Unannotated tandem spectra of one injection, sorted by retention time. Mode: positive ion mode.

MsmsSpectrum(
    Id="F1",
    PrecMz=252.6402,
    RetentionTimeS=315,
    data=[(106.073,607),(113.985,999),(121.102,619),(132.006,683),(133.092,658),(135.122,594),(149.881,569),(159.125,619),(167.073,708),(173.110,569),(182.058,569),(182.098,658),(194.093,582),(210.105,746),(212.152,619),(222.116,746),(222.133,607),(223.157,670),(225.105,607),(230.068,683)]
)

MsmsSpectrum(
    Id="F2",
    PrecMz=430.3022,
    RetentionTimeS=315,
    data=[(108.088,333),(139.053,355),(148.124,400),(157.103,599),(158.084,333),(159.119,562),(166.125,377),(177.131,355),(185.143,703),(187.144,333),(189.167,348),(197.130,333),(205.135,377),(213.171,407),(225.172,392),(227.153,511),(227.178,999),(229.152,333),(237.163,355),(241.167,348),(243.175,437),(253.074,407),(255.171,363),(295.230,451),(310.255,355),(319.246,821),(337.250,503),(425.196,385)]
)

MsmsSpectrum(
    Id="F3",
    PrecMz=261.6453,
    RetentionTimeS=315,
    data=[(113.986,886),(136.993,453),(145.078,463),(145.099,536),(159.117,484),(169.098,659),(181.095,505),(184.086,505),(195.107,505),(195.953,474),(200.050,505),(200.109,484),(209.108,525),(211.098,536),(229.103,463),(235.132,494),(236.949,679),(242.076,494),(244.133,999),(250.031,505)]
)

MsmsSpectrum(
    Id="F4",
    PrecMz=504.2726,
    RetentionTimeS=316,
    data=[(122.063,679),(129.074,602),(235.064,397),(250.178,999),(277.112,397),(278.150,474),(289.147,487),(291.158,461),(293.189,666),(300.161,512),(319.376,640),(321.243,615),(323.158,653),(337.266,576),(340.115,435),(358.109,448),(366.896,410),(370.082,435),(374.017,410),(389.144,512),(394.676,435),(414.815,512),(429.285,448),(429.813,397),(443.257,423),(485.228,423),(486.269,538),(502.464,397)]
)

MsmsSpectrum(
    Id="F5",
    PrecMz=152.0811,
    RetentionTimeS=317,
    data=[(97.959,515),(107.076,421),(110.062,589),(110.972,421),(116.932,999),(118.967,431),(124.004,210),(128.961,431),(128.986,442),(132.099,389),(133.025,368),(138.027,463),(140.982,358),(147.022,442),(150.132,358)]
)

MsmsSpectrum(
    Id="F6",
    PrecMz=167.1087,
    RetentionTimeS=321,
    data=[(116.931,137),(117.951,400),(127.034,463),(128.961,410),(134.949,999)]
)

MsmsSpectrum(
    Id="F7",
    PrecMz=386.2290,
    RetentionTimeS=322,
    data=[(96.994,357),(97.063,291),(122.094,232),(127.985,218),(136.891,291),(183.068,470),(185.143,351),(201.078,483),(201.223,218),(202.079,258),(205.126,225),(207.012,251),(219.022,291),(219.089,318),(223.148,258),(237.102,999),(238.110,370),(244.137,265),(254.037,291),(260.116,318),(289.889,351),(291.100,284),(292.896,318),(300.196,271),(309.148,238),(329.193,318),(345.251,291),(346.195,238)]
)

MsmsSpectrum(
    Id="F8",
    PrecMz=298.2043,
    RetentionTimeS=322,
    data=[(110.108,467),(125.063,523),(136.117,430),(149.092,430),(153.085,411),(155.004,458),(158.042,430),(161.044,373),(164.102,364),(168.922,345),(173.039,373),(175.035,401),(175.077,467),(185.113,345),(186.943,345),(190.107,383),(201.079,896),(211.124,411),(212.921,364),(219.093,999),(219.175,345),(222.123,439),(227.137,411),(228.035,364),(228.134,411),(229.121,383),(268.170,392),(282.114,355)]
)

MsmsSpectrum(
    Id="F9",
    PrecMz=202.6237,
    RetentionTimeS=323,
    data=[(97.991,349),(98.982,285),(108.040,373),(113.942,436),(119.961,198),(120.997,254),(131.079,246),(136.931,341),(138.022,389),(152.957,270),(156.032,309),(156.971,293),(168.023,309),(178.993,262),(183.073,999),(184.986,87),(188.976,270),(201.076,262)]
)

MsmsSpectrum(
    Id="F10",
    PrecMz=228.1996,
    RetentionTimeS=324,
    data=[(95.086,281),(97.065,257),(103.053,191),(104.952,155),(107.049,299),(109.098,215),(110.955,233),(116.974,257),(121.087,215),(126.973,359),(135.053,257),(138.962,449),(144.988,227),(156.083,215),(156.977,317),(170.097,539),(170.824,227),(171.104,999),(172.111,281),(183.066,197),(184.110,293),(184.132,275),(184.970,221),(200.109,221),(201.076,245),(219.087,227),(221.129,287),(226.176,251)]
)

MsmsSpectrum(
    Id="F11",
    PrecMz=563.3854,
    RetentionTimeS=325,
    data=[(137.056,796),(150.916,982),(225.108,576),(226.952,576),(251.127,677),(252.909,711),(254.145,542),(271.210,881),(287.121,694),(291.114,644),(292.998,897),(337.105,542),(351.220,525),(361.166,660),(382.432,660),(388.885,745),(395.388,999),(396.418,796),(405.849,542),(412.124,677),(428.885,762),(448.068,525),(448.852,677),(474.716,745),(491.082,694),(503.294,813),(504.246,576),(524.052,525)]
)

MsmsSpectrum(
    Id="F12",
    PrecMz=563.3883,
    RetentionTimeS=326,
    data=[(164.929,906),(181.088,684),(203.144,647),(209.079,721),(217.109,536),(278.047,758),(279.210,629),(294.871,795),(313.027,647),(350.098,999),(358.919,814),(361.806,740),(379.197,721),(403.267,999),(410.974,610),(417.056,573),(424.823,740),(429.850,573),(435.738,777),(467.528,814),(473.992,573),(478.936,592),(496.415,777),(499.982,536),(529.223,740),(535.344,795),(559.826,592),(561.687,610)]
)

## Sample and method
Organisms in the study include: Acropora, Porites
Instrument: maXis
Study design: Coral holobionts on remote reef islands were sampled along transects across the interface with competing algae or other corals. Samples A to E run from coral, through the interaction zone, into the competitor. The study tests how self versus non-self interactions change the coral metabolome.
Preparation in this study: Tissue discs extracted in 70% methanol/30% water; Bruker maXis qTOF, water-acetonitrile gradient with 0.1% formic acid, 0.5 ml/min, positive mode data-dependent MS/MS.
Run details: method: maXis qTOF positive mode; extract: 70% methanol; setting: Flint island; transect sample: C; material: coral or algae tissue disc
Project: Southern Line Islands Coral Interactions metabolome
